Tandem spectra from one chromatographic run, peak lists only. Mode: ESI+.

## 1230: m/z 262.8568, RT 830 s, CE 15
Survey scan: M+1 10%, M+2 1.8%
```text
132.906/0.53
133.912/0.54
135.924/0.07
143.856/0.05
150.916/0.13
151.922/1.00
152.196/0.06
164.937/0.06
169.928/0.15
171.872/0.06
179.906/0.06
179.920/0.07
185.959/0.06
190.937/0.06
191.937/0.08
192.947/0.07
193.911/0.16
206.829/0.07
209.874/0.07
215.790/0.06
215.845/0.08
227.880/0.08
```

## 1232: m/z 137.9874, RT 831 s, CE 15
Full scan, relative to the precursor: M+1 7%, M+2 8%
```text
115.147/0.66
119.986/1.00
```

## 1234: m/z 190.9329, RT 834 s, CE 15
```text
107.049/0.77
111.968/0.32
112.992/0.58
116.931/0.26
118.922/0.26
132.900/1.00
135.043/0.85
150.074/0.37
150.911/0.47
161.904/0.23
167.083/0.37
```

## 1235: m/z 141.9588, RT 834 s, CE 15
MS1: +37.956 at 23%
```text
100.934/1.00
```

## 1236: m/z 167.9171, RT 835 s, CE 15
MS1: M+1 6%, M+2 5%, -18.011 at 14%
```text
112.956/1.00
122.970/0.51
```

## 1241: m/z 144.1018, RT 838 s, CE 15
```text
144.104/1.00
```

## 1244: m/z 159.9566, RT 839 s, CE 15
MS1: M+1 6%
```text
113.964/0.60
117.928/0.46
129.017/0.43
138.992/0.43
142.999/1.00
146.809/0.46
153.084/0.57
```

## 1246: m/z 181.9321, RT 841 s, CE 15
```text
114.960/0.67
123.145/0.42
133.908/1.00
138.965/0.52
140.057/0.61
151.924/0.52
```

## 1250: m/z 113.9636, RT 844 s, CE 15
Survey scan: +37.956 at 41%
```text
102.875/1.00
106.812/0.31
```

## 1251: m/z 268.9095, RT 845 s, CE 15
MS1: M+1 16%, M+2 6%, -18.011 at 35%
```text
132.902/0.75
140.055/0.27
148.925/0.22
149.907/1.00
155.859/0.29
166.910/0.35
166.930/0.35
166.935/0.40
167.930/0.22
168.926/0.22
169.937/0.26
172.859/0.36
180.904/0.31
187.880/0.28
187.932/0.21
188.893/0.20
198.880/0.27
210.884/0.53
212.891/0.31
215.834/0.24
223.820/0.24
264.293/0.52
```

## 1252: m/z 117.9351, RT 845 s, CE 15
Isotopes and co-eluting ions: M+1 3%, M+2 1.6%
```text
115.739/1.00
```

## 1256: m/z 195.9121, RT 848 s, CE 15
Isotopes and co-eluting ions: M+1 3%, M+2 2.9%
```text
103.987/0.55
111.910/0.55
113.963/0.77
117.936/1.00
133.848/0.38
136.931/0.34
140.127/0.40
143.117/0.24
146.850/0.39
149.167/0.26
153.953/0.66
154.969/0.38
156.065/0.31
162.975/0.31
167.916/0.29
177.919/0.36
182.173/0.28
182.223/0.62
```

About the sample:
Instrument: Waters SYNAPT G2-S
